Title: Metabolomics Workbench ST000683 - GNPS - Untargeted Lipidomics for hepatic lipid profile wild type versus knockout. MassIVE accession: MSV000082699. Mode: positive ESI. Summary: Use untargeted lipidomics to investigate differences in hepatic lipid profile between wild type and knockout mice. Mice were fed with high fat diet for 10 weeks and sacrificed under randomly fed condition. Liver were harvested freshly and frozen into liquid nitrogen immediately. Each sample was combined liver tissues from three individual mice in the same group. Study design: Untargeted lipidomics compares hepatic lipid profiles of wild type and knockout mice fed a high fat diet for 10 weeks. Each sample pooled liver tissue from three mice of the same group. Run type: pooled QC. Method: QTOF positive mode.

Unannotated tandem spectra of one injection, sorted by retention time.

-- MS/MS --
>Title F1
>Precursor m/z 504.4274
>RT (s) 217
149.0239 0.045
164.0844 0.052
165.0890 0.037
391.2807 0.071
428.3636 1.000
446.3752 0.437
469.3452 0.047
504.4270 0.552

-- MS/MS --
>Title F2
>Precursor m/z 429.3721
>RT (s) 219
59.0634 0.279
97.0984 0.029
132.1361 0.070
165.0909 0.747
205.1192 0.063
219.0846 0.056
295.1978 0.100
383.3238 0.034
394.3684 0.043
394.3832 0.126
412.3460 0.074
412.3813 0.089
412.3946 0.116
429.3701 1.000

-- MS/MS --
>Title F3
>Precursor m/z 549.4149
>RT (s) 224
89.0593 0.049
133.0853 0.063
177.1146 0.050
204.9836 0.024
265.1643 0.032
317.1085 0.196
377.1350 0.062
406.2543 0.061
489.2514 0.545
490.2650 0.053
531.4476 0.039
532.2646 0.046
540.9076 0.251
549.4207 1.000

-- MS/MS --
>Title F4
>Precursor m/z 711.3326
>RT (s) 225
59.0636 0.044
175.1237 0.009
219.0823 0.010
266.9795 0.006
321.2497 0.022
413.2444 0.007
413.2703 0.047
433.3581 0.021
616.0444 0.013
650.5348 0.009
651.2712 0.013
651.3505 0.022
651.3901 0.035
711.3397 1.000

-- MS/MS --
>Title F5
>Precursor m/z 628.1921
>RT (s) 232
207.0323 0.065
223.0634 0.241
266.9997 0.190
281.0510 0.188
297.0839 0.072
341.0189 0.171
355.0710 0.844
371.1017 1.000
429.0896 0.147
445.1212 0.267
593.1565 0.089
611.1656 0.068
628.1942 0.744

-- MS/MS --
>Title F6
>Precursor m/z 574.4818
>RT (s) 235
149.0222 0.480
161.1338 0.042
205.0863 0.362
277.2136 0.076
279.1584 1.000
279.2338 0.089
296.1854 0.051
521.4319 0.068
539.4415 0.124
556.4567 0.048
557.4546 0.745
557.5032 0.049
574.4767 0.835

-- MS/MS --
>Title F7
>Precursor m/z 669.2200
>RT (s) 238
59.0631 0.152
219.1735 0.168
279.0953 0.036
279.1880 0.016
301.1469 0.017
413.2717 0.044
596.3688 0.043
596.3978 0.016
609.1249 0.018
609.3577 0.013
609.4594 0.016
652.3781 0.025
652.4718 0.017
669.2245 1.000

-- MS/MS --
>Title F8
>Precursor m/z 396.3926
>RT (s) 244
59.0626 0.860
97.1040 0.027
118.0427 0.073
118.1251 0.179
165.1292 0.035
213.0573 0.026
256.9702 0.115
295.1870 0.092
295.2039 0.046
309.2081 0.126
335.9886 0.066
338.3483 0.115
396.3938 1.000

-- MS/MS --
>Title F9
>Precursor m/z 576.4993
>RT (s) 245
279.2315 0.607
447.3444 0.038
523.4500 0.051
541.4586 0.114
559.4698 1.000
576.4936 0.938

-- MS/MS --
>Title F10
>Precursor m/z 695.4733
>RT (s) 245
219.1736 0.256
580.5337 1.000
635.3986 0.034
678.4484 0.116

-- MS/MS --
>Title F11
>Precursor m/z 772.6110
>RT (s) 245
133.0859 0.010
177.1150 0.009
184.0721 0.067
341.3370 0.010
385.3708 0.011
413.2747 0.015
754.5367 0.209
755.5811 0.107
772.6071 1.000

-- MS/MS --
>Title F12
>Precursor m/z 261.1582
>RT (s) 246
98.9758 1.000
99.0124 0.068
99.9777 0.260
139.9998 0.345
141.0031 0.204
158.9978 0.165
159.0319 0.105
159.9987 0.166
160.0386 0.193
200.0542 0.111
200.9718 0.056
201.0228 0.072
201.0628 0.158
220.0958 0.131

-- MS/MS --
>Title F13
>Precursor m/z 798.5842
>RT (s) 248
149.0228 0.184
167.0328 0.057
184.0729 0.110
261.1495 0.035
279.1591 0.088
391.2838 1.000
408.3098 0.039
780.5476 0.570

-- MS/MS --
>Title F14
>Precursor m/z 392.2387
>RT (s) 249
71.0869 0.032
149.0231 1.000
150.0263 0.502
167.0332 0.126
168.0367 0.058
279.1596 0.039
280.1624 0.077

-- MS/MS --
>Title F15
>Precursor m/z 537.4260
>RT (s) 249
59.0629 0.147
281.0596 0.015
282.0469 0.092
321.2400 0.016
335.1902 0.017
337.2166 0.034
385.2877 0.054
477.3201 0.080
519.4777 0.084
520.1213 0.010
537.4252 1.000

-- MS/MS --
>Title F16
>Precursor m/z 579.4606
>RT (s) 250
301.1401 0.752
543.4750 0.039
544.4788 0.061
561.4841 0.085
562.4878 0.143
579.4581 1.000

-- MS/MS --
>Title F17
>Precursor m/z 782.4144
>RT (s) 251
184.0723 0.162
392.3368 0.013
401.2521 0.010
413.2603 0.017
697.3954 0.009
722.2294 0.007
722.3812 0.013
764.5634 0.007
765.4847 0.018
779.8574 0.009
782.4125 1.000

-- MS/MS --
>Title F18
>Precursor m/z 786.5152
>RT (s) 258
59.0630 0.037
184.0736 0.163
395.3102 0.006
396.2975 0.009
414.2639 0.007
449.3400 0.006
645.4873 0.009
742.4214 0.018
752.5555 0.006
768.5488 0.067
768.5806 0.020
784.0766 0.012
784.1309 0.006
786.5248 1.000

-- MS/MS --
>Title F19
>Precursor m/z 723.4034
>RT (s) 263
59.0634 0.043
211.1456 0.010
603.3419 0.022
621.4178 0.013
655.3099 0.014
661.2268 0.030
663.0447 0.009
663.1955 0.011
663.3631 0.018
663.4469 0.093
665.3545 0.009
705.4735 0.014
706.4991 0.024
723.4047 1.000

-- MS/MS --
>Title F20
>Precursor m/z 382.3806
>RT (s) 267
59.0623 0.536
84.0829 0.035
102.1277 0.130
103.1287 0.083
104.0716 0.046
104.1357 0.049
151.0919 0.038
173.1306 0.032
301.1391 0.177
324.3210 0.037
347.2570 0.044
365.2355 0.033
365.3325 0.071
382.3795 1.000

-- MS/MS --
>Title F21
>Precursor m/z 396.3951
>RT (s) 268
59.0622 0.989
118.1226 0.047
295.1976 0.032
338.3456 0.085
396.3944 1.000

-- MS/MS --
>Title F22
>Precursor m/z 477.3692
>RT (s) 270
59.0626 0.245
86.0732 0.022
219.0816 0.014
361.0860 0.012
376.2899 0.058
415.1830 0.017
417.0728 0.026
417.1494 0.027
417.3745 0.018
435.1811 0.013
436.3103 0.119
460.2690 0.026
475.8646 0.013
477.3680 1.000

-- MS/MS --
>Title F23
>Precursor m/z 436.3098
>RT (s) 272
127.1445 0.020
149.0243 0.100
153.0544 0.024
261.0363 0.022
275.1644 0.021
353.2229 0.025
374.2791 0.078
376.2888 0.434
377.1271 0.054
391.2891 0.021
419.1635 0.078
419.3156 0.182
419.3690 0.025
436.3138 1.000

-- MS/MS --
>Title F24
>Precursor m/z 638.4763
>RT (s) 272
301.1399 0.245
377.0900 0.037
597.4102 0.033
621.3082 1.000
638.4690 0.067

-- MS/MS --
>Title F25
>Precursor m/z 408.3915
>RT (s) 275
149.0231 1.000
167.0332 0.152
261.1499 0.041
279.1594 0.102
391.2825 0.778
408.3903 0.045

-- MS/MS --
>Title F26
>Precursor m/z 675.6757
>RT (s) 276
124.9990 0.032
184.0728 1.000
185.0758 0.311
186.0788 0.188
285.1652 0.080
321.3093 0.038
338.3410 0.655
397.2977 0.065
616.1706 0.070
657.5086 0.035
675.6841 0.204

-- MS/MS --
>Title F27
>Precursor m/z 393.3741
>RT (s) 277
71.0859 0.046
109.1032 0.041
113.1326 0.032
114.1363 0.033
149.0225 1.000
150.0256 0.906
151.0278 0.601
167.0317 0.080
168.0348 0.142
169.0380 0.086
279.1480 0.044
280.1638 0.056
281.1640 0.110
393.3709 0.125

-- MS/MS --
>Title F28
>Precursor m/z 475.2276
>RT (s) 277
147.0200 0.053
148.0239 0.034
361.0987 0.034
362.0991 0.046
363.1022 0.081
417.1593 0.100
418.1630 0.270
419.1623 1.000
475.2230 0.864

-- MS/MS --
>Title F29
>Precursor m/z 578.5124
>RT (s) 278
263.2386 0.038
279.2309 0.031
481.0800 0.074
522.1006 0.038
525.4738 0.064
543.4788 0.230
560.4858 0.041
561.4821 1.000
578.5139 0.391

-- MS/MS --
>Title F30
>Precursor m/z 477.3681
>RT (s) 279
59.0628 0.035
215.1422 0.080
223.0514 0.117
243.1758 0.040
271.2044 0.150
279.1138 0.229
305.0327 0.112
335.1757 0.538
361.0985 0.345
417.1606 1.000
477.3716 0.099

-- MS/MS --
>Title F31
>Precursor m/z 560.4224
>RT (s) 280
59.0618 0.008
88.1134 0.188
165.0915 0.009
525.3907 0.017
525.4182 0.068
543.0599 0.120
560.4215 1.000

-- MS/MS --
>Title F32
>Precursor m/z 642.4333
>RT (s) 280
119.0860 0.059
337.1814 0.031
385.2986 0.068
456.1355 0.030
505.3490 0.086
511.1807 0.036
512.1904 0.084
513.1942 0.092
568.2653 0.054
569.2606 0.128
624.3165 0.033
625.3189 1.000
625.4036 0.218
642.4352 0.175

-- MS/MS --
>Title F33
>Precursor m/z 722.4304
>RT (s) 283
101.1080 0.030
102.1287 0.300
509.1844 0.067
565.2444 0.053
621.3109 0.916
722.4246 1.000

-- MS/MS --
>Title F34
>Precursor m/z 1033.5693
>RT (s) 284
413.2666 0.385
643.2920 0.696
1033.5699 1.000

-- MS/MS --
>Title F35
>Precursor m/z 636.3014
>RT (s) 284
509.1869 0.380
565.2452 0.092
574.2198 0.031
619.4682 0.032
619.5156 0.064
621.3149 1.000
636.2986 0.424

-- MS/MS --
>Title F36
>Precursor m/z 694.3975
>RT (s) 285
74.0981 0.092
184.0724 0.008
453.1241 0.007
509.1900 0.016
565.2484 0.011
577.7087 0.006
579.5322 0.169
621.3067 0.167
692.1674 0.007
694.3997 1.000

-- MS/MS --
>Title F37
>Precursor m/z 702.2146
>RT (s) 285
207.0331 0.039
223.0634 0.136
266.9987 0.118
281.0508 0.169
297.0820 0.090
341.0168 0.256
355.0706 0.573
371.1016 0.580
429.0901 0.405
445.1207 0.433
643.2952 0.055
644.2930 0.189
667.1782 0.129
702.2145 1.000

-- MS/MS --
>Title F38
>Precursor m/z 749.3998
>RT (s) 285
87.0560 0.089
112.0882 0.022
127.0984 0.043
128.0982 0.016
129.0534 0.016
129.1012 0.496
184.0722 0.033
621.3085 0.026
622.3209 0.026
643.2596 0.020
643.2911 0.136
708.2406 0.028
719.2871 0.037
749.4067 1.000

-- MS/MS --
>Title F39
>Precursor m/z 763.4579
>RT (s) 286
143.1190 0.056
143.1536 1.000
643.2891 0.036
703.3034 0.121
763.4535 0.586

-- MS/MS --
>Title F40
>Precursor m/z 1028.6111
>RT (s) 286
509.1877 0.038
565.2443 0.053
621.3098 1.000
638.3367 0.471
1028.6113 0.160

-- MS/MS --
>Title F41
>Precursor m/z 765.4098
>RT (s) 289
70.0666 0.023
112.0866 0.042
143.1545 0.147
144.1575 0.065
145.1086 0.425
566.2577 0.025
580.5329 0.053
621.3045 0.039
621.3283 0.021
622.3135 0.217
664.3387 0.026
683.5184 0.019
747.5154 0.036
765.4146 1.000

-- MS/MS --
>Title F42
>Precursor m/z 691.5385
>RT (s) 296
184.0726 0.149
301.1407 0.285
413.2656 1.000
691.5388 0.545

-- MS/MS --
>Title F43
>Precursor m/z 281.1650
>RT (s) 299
121.0305 0.048
122.0296 0.036
123.0318 0.057
149.0239 0.509
150.0264 0.744
151.0287 1.000
205.0830 0.046
206.0907 0.051
207.0907 0.163
281.1637 0.260

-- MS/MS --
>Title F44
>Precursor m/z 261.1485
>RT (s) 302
98.9785 1.000
99.9810 0.259
140.0037 0.174
141.0021 0.035
158.9993 0.112
159.0324 0.218
160.0036 0.336
160.0348 0.373
200.0647 0.083
201.0248 0.188
201.0691 0.042
220.0874 0.263

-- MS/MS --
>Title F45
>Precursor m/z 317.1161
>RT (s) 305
59.0617 0.022
98.9725 0.028
128.9568 0.043
197.0943 0.079
235.0393 0.029
236.2081 0.043
256.9633 0.170
256.9866 0.045
258.2431 0.068
258.2534 0.030
282.2583 0.032
300.2469 0.033
317.1195 1.000

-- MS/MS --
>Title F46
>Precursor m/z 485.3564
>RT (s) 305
59.0617 0.012
59.0672 0.012
145.0845 0.013
274.2783 0.009
301.1599 0.037
402.2553 0.043
425.1269 0.044
427.3634 0.011
455.2786 0.034
455.3023 0.080
455.7862 0.023
468.3723 0.012
483.8362 0.047
485.3594 1.000

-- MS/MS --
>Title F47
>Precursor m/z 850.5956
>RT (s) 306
184.0726 0.306
185.0757 0.033
675.5446 0.201
676.5453 1.000
832.5799 0.474

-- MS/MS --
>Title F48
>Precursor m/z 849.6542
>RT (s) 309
184.0727 0.223
675.5447 1.000
849.6567 0.833

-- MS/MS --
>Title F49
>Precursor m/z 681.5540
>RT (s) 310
468.4744 0.025
474.4653 0.018
492.4779 0.012
498.4845 0.148
509.1926 0.017
565.2291 0.012
565.2554 0.019
621.3140 0.115
622.4774 0.304
664.4675 0.026
681.5518 1.000

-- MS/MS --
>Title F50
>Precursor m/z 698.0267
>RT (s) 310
514.4583 0.260
515.4629 0.579
638.4518 0.416
639.4543 1.000
698.0239 0.041

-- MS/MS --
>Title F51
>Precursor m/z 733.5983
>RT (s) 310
184.0730 0.267
675.5439 1.000
733.5894 0.257

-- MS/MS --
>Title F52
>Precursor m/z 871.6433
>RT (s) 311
514.4601 0.051
638.4509 0.148
697.5237 1.000
811.4687 0.036
871.6326 0.348

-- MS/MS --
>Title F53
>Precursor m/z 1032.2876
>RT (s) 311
694.5128 0.017
694.5405 0.018
694.9778 0.013
695.0104 0.053
695.0350 0.043
697.5150 0.081
698.5234 0.028
837.4688 0.018
858.5966 0.024
941.4346 0.012
972.4333 0.025
972.5920 0.022
997.7444 0.013
1032.2906 1.000

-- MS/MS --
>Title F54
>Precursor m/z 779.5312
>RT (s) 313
184.0739 0.087
514.4467 0.018
514.4645 0.052
638.4539 0.124
697.5251 0.402
719.2831 0.014
779.5396 1.000

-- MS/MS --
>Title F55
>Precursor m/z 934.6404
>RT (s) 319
415.1713 0.040
471.2364 0.059
527.2968 0.085
563.2346 0.021
581.2412 0.053
619.2902 0.027
637.3027 0.088
675.3594 0.046
693.3626 0.106
731.4167 0.075
749.4304 0.194
787.4822 0.022
805.4833 0.066
934.6403 1.000

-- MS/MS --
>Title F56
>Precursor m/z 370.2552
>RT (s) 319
118.9190 0.023
136.9237 0.018
162.9466 0.273
184.0724 0.032
184.0792 0.026
222.0194 0.061
243.1354 0.042
262.2526 0.160
263.2542 0.066
317.3322 0.021
353.3431 0.073
361.2521 0.195
361.7558 0.095
370.2549 1.000

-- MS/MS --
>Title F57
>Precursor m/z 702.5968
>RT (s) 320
124.9997 0.045
184.0728 1.000
185.0759 0.333
684.5532 0.088
700.3198 0.044

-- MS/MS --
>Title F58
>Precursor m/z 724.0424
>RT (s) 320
540.4736 0.394
541.4799 0.638
664.4668 0.446
665.4734 1.000
724.0430 0.061

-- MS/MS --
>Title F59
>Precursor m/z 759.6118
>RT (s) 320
184.0731 0.230
701.5607 1.000
759.6038 0.255

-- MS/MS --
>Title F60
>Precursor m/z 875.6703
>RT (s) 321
184.0729 0.207
701.5599 1.000
875.6718 0.835

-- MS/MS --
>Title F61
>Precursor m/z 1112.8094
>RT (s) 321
664.4691 0.268
665.4622 0.054
665.4865 0.047
723.5413 0.904
724.5225 0.152
724.5546 0.310
725.5331 0.075
725.5601 0.035
1052.5883 0.034
1053.2524 0.034
1081.8037 0.060
1082.2830 0.142
1082.3252 0.054
1112.8137 1.000

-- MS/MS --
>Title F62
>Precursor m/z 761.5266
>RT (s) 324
184.0727 0.500
185.0760 0.078
219.1763 0.105
540.4670 0.060
664.4696 0.075
688.3865 0.052
701.5483 0.048
702.5626 0.182
703.5702 1.000
723.5408 0.294
724.5575 0.050
731.5273 0.139
732.0291 0.071
743.5446 0.072

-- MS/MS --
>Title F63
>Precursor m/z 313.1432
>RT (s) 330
65.0411 0.034
91.0545 0.688
149.0225 1.000
205.0837 0.308
239.0750 0.083
296.1991 0.134
313.1425 0.433

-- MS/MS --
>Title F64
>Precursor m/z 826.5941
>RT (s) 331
184.0733 0.201
621.4809 0.035
643.4639 0.357
767.4643 0.310
768.5487 0.058
808.5862 1.000

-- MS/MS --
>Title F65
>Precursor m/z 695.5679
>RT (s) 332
482.4714 0.008
506.5011 0.014
512.5030 0.108
580.5386 0.151
580.5604 0.049
636.4938 0.220
678.4296 0.007
678.4553 0.014
693.3406 0.007
695.5613 1.000

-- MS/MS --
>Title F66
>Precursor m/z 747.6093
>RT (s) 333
184.0732 0.280
689.5590 1.000

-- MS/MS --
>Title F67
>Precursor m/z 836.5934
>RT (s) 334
184.0723 0.155
429.3690 0.047
778.5364 1.000
818.5900 0.068
818.6223 0.080
836.6026 0.483

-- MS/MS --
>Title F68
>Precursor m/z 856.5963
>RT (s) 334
59.0621 0.076
184.0735 0.329
542.3087 0.123
653.4720 0.062
711.5375 0.151
730.5334 0.593
755.5403 0.096
780.5809 0.065
796.5324 0.063
797.4921 0.066
798.5625 1.000
826.5205 0.070
838.6176 0.109
838.6575 0.068

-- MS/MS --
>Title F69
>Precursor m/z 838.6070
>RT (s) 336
184.0739 0.128
753.5261 0.041
780.5540 1.000
820.6147 0.069
838.6074 0.362

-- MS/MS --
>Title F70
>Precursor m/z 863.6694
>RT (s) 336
184.0738 0.155
689.5542 0.351
804.5629 0.037
805.5573 1.000
863.6615 0.357

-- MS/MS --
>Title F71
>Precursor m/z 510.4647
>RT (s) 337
59.0623 0.206
184.0744 0.020
264.2542 0.068
356.4044 0.037
469.3307 0.032
475.4736 0.043
492.3366 0.033
492.4572 0.055
493.4076 0.016
510.4617 1.000

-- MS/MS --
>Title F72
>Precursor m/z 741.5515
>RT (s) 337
184.0716 0.015
558.4795 0.221
682.4708 0.313
730.5408 0.041
731.5410 0.012
741.5519 1.000

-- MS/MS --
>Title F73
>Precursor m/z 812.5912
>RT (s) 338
184.0732 0.143
754.5380 1.000
794.6035 0.069
812.5967 0.507

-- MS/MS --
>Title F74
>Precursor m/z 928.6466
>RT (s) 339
145.1077 0.194
184.0730 0.072
754.5366 0.640
868.4985 0.021
928.6378 1.000

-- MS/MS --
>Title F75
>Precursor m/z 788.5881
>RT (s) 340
184.0729 0.143
730.5375 1.000
788.5903 0.316

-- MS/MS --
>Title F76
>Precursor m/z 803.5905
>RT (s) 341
219.1745 1.000
220.1777 0.828
221.1805 0.227
730.4613 0.058
786.5322 0.365

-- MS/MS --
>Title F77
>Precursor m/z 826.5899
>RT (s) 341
184.0732 0.187
643.4677 0.212
767.4553 0.278
808.5875 1.000

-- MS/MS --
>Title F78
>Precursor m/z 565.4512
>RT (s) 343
59.0628 0.145
175.1176 0.044
177.0907 0.021
233.1562 0.016
429.3719 0.166
489.3933 0.529
547.4484 0.042
547.5150 0.018
548.3344 0.022
548.4133 0.022
565.4587 1.000

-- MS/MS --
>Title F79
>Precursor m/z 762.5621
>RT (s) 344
184.0730 0.105
573.4889 0.013
621.4872 0.266
703.4819 0.010
704.5747 0.077
762.5540 1.000

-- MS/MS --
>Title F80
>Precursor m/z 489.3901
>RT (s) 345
131.0835 0.043
137.0963 0.040
149.0986 0.060
165.0917 0.044
177.0889 0.178
191.1435 0.053
233.1553 0.035
289.2088 0.034
317.2518 0.043
364.3638 0.036
373.3120 0.060
429.3726 1.000
454.4060 0.031
472.4040 0.045

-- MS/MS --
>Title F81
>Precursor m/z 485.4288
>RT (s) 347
59.0615 0.267
301.1483 0.012
467.3042 0.029
467.3301 0.014
476.2980 0.058
477.3190 0.029
485.4274 1.000

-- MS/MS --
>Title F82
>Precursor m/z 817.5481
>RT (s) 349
179.1046 0.048
184.0719 0.149
185.0777 0.042
219.1738 0.263
519.2684 0.038
688.3928 0.042
730.5352 0.100
744.4644 0.073
758.5309 0.043
758.5699 0.095
759.5632 1.000
780.5300 0.036
817.5379 0.743

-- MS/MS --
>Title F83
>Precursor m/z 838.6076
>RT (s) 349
184.0727 0.111
780.5523 1.000
838.6056 0.219

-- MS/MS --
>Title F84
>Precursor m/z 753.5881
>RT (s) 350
184.0726 0.295
543.4991 0.021
570.4532 0.033
666.4746 0.036
666.5018 0.019
667.4942 0.035
703.5695 0.099
704.5723 0.139
705.5894 0.029
725.5574 0.152
726.5518 0.134
727.5483 0.037
744.4582 0.037
753.5797 1.000

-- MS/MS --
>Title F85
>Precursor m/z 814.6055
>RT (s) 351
184.0732 0.128
756.5546 1.000
814.6028 0.307

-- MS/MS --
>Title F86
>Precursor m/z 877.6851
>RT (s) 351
184.0728 0.206
703.5715 1.000
877.6860 0.868

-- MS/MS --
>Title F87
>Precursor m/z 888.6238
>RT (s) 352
184.0722 0.095
341.3061 0.033
627.5321 0.093
628.5380 0.557
830.5690 1.000

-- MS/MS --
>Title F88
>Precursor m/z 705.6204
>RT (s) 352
125.0005 0.047
184.0739 1.000
185.0768 0.536
186.0785 0.278
687.5717 0.102
703.3339 0.042

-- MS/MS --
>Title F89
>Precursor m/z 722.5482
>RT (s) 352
184.0717 0.010
280.2643 0.020
462.7922 0.020
502.4982 0.066
503.5031 0.010
520.5076 0.079
521.5039 0.008
631.5084 0.008
682.4550 0.029
693.0073 0.062
693.5192 0.041
720.2712 0.006
720.7553 0.006
722.5477 1.000

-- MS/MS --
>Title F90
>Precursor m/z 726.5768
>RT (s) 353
542.4863 0.100
543.4932 0.595
666.4859 0.103
667.4877 1.000

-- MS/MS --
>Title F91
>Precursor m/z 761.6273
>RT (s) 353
184.0741 0.227
703.5767 1.000
761.6232 0.166
